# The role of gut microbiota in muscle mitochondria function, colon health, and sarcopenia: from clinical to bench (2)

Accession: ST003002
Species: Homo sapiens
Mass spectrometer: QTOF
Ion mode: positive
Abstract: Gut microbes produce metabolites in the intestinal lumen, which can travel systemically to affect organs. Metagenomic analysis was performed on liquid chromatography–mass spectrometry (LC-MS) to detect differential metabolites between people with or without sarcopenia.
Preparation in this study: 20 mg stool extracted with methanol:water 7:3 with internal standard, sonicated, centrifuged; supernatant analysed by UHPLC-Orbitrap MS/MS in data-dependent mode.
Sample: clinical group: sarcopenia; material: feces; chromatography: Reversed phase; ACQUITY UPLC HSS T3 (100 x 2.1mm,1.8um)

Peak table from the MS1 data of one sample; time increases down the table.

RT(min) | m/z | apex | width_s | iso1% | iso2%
1.91 | 266.148 | 2.4e2 | 4 | - | -
1.92 | 299.196 | 7.9e2 | 4 | - | -
1.92 | 111.044 | 7.4e2 | 11 | - | -
1.92 | 244.105 | 7.2e2 | 4 | - | -
1.92 | 363.141 | 6.2e2 | 5 | - | -
1.92 | 382.150 | 5.1e2 | 3 | - | -
1.92 | 258.134 | 4.8e2 | 6 | - | -
1.92 | 216.133 | 4.2e2 | 2 | - | -
1.92 | 246.134 | 3.2e2 | 4 | - | -
1.92 | 87.044 | 3.2e2 | 9 | - | -
1.92 | 364.143 | 3.2e2 | 3 | - | -
1.92 | 245.103 | 3.2e2 | 4 | - | -
1.92 | 83.050 | 3.0e2 | 3 | - | -
1.92 | 189.992 | 2.9e2 | 5 | - | -
1.92 | 311.161 | 2.9e2 | 6 | - | -
1.92 | 277.126 | 1.2e3 | 4 | - | -
1.92 | 266.107 | 9.7e2 | 4 | - | -
1.92 | 396.129 | 5.3e2 | 4 | - | -
1.92 | 231.133 | 4.0e2 | 5 | - | -
1.92 | 153.979 | 3.8e2 | 54 | - | -
1.92 | 208.097 | 3.6e2 | 3 | - | -
1.92 | 337.143 | 3.5e2 | 6 | - | -
1.92 | 314.169 | 3.4e2 | 4 | - | -
1.92 | 252.087 | 3.3e2 | 3 | - | -
1.92 | 239.094 | 3.3e2 | 3 | - | -
1.93 | 308.169 | 3.4e2 | 2 | - | -
1.93 | 258.217 | 3.1e2 | 7 | - | -
1.94 | 279.134 | 8.8e2 | 13 | - | -
1.94 | 263.139 | 5.4e2 | 8 | - | -
1.94 | 326.162 | 4.9e2 | 8 | - | -
1.94 | 247.109 | 4.3e2 | 8 | - | -
1.95 | 200.035 | 8.3e2 | 4 | - | -
1.95 | 134.097 | 7.0e2 | 3 | - | -
1.95 | 327.162 | 3.6e2 | 2 | - | -
1.95 | 227.139 | 3.6e2 | 4 | - | -
1.95 | 399.212 | 3.3e2 | 2 | - | -
1.95 | 272.160 | 2.8e2 | 5 | - | -
1.96 | 211.118 | 1.1e3 | 5 | - | -
1.96 | 237.123 | 8.3e2 | 4 | - | -
1.96 | 313.089 | 5.5e2 | 3 | - | -
1.96 | 69.515 | 5.2e2 | 2 | - | -
1.96 | 273.029 | 4.8e2 | 2 | - | -
1.96 | 282.133 | 3.9e2 | 8 | - | -
1.96 | 187.977 | 3.8e2 | 2 | - | -
1.96 | 289.119 | 3.2e2 | 4 | - | -
1.96 | 237.098 | 1.4e3 | 3 | - | -
1.96 | 282.192 | 8.2e2 | 3 | - | -
1.96 | 319.135 | 7.2e2 | 4 | - | -
1.96 | 322.138 | 6.2e2 | 4 | - | -
1.96 | 82.065 | 5.5e2 | 7 | - | -
1.96 | 390.653 | 4.8e2 | 8 | - | -
1.96 | 297.095 | 4.8e2 | 10 | - | -
1.96 | 94.041 | 4.3e2 | 29 | - | -
1.96 | 196.060 | 4.0e2 | 3 | - | -
1.96 | 209.129 | 3.8e2 | 6 | - | -
1.96 | 263.102 | 3.0e2 | 3 | - | -
1.97 | 255.135 | 8.8e2 | 4 | - | -
1.97 | 296.114 | 6.2e2 | 6 | - | -
1.97 | 252.123 | 5.5e2 | 9 | - | -
1.97 | 112.991 | 4.8e2 | 6 | - | -
1.97 | 259.080 | 4.8e2 | 3 | - | -
1.97 | 780.296 | 4.7e2 | 5 | - | -
1.97 | 352.141 | 4.1e2 | 15 | - | -
1.97 | 252.085 | 3.5e2 | 4 | - | -
1.97 | 251.139 | 3.0e2 | 5 | - | -
1.98 | 184.108 | 5.5e2 | 3 | - | -
1.98 | 340.141 | 5.4e2 | 13 | - | -
1.98 | 238.071 | 3.6e2 | 9 | - | -
1.98 | 285.150 | 3.5e2 | 5 | - | -
1.98 | 336.147 | 3.4e2 | 15 | - | -
1.99 | 260.092 | 1.3e3 | 3 | - | -
1.99 | 317.182 | 5.6e2 | 5 | - | -
1.99 | 143.019 | 5.3e2 | 68 | - | -
1.99 | 234.129 | 5.1e2 | 3 | - | -
1.99 | 321.144 | 5.0e2 | 22 | - | -
1.99 | 311.134 | 5.0e2 | 3 | - | -
1.99 | 123.044 | 4.5e2 | 6 | - | -
1.99 | 215.139 | 4.1e2 | 2 | - | -
1.99 | 318.134 | 3.7e2 | 2 | - | -
1.99 | 376.159 | 3.4e2 | 5 | - | -
2.00 | 332.148 | 8.6e2 | 4 | - | -
2.00 | 164.107 | 6.5e2 | 6 | - | -
2.00 | 98.060 | 6.0e2 | 4 | - | -
2.00 | 341.206 | 6.0e2 | 4 | - | -
2.00 | 208.133 | 5.5e2 | 4 | - | -
2.00 | 158.082 | 4.7e2 | 3 | - | -
2.00 | 218.139 | 4.4e2 | 4 | - | -
2.00 | 270.134 | 4.2e2 | 10 | - | -
2.00 | 140.071 | 3.6e2 | 4 | - | -
2.00 | 84.045 | 3.5e2 | 3 | - | -
2.00 | 270.097 | 2.7e2 | 6 | - | -
2.01 | 142.123 | 7.1e2 | 3 | - | -
2.01 | 159.150 | 5.6e2 | 3 | - | -
2.01 | 294.095 | 5.6e2 | 4 | - | -
2.01 | 273.145 | 5.3e2 | 4 | - | -
2.01 | 380.134 | 5.0e2 | 16 | - | -
2.01 | 323.123 | 3.7e2 | 4 | - | -
2.01 | 180.063 | 3.6e2 | 3 | - | -
2.01 | 181.086 | 3.5e2 | 3 | - | -
2.01 | 232.118 | 3.3e2 | 5 | - | -
